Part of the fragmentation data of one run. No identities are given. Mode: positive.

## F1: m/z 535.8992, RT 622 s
89.0592 53; 133.0858 77;
144.0757 35; 262.2477 45;
282.2827 40; 365.1071 100;
377.2129 45; 381.8028 38;
426.7960 64; 471.7975 54;
481.2550 41; 525.2889 65

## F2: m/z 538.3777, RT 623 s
89.0594 1; 133.0840 1;
177.1094 1; 203.0500 1;
262.2566 1; 282.2795 3;
299.3076 1; 336.8037 1;
426.7940 2; 525.2879 1;
538.3767 100

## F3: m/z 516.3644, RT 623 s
133.0867 2; 516.3633 100

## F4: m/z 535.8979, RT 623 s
133.0880 38; 282.2790 43;
336.8089 32; 365.1061 81;
381.8010 100; 426.8049 87;
489.8137 36; 525.2862 34

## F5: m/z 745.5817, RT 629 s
745.5806 100

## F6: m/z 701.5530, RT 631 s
701.5552 100

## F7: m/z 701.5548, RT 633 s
701.5538 100

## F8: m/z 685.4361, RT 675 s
685.3113 2; 685.4370 100

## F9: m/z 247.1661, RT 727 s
124.0576 4; 124.0878 100;
125.0890 8; 148.0868 20;
165.1142 10

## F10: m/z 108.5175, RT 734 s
57.9372 90; 88.0035 73;
90.9490 28; 97.0091 100;
99.9483 49; 101.9472 93;
102.9569 28; 106.0148 40

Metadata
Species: Homo sapiens
MS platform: maXis
Preparation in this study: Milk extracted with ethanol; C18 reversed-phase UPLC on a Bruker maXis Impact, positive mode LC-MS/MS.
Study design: Human breast milk from mothers of late preterm infants was profiled by untargeted metabolomics.
Run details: extract: ethanol; material: breast milk; clinical group: healthy; method: C18 RP-UPLC, positive mode, Bruker maXis Impact
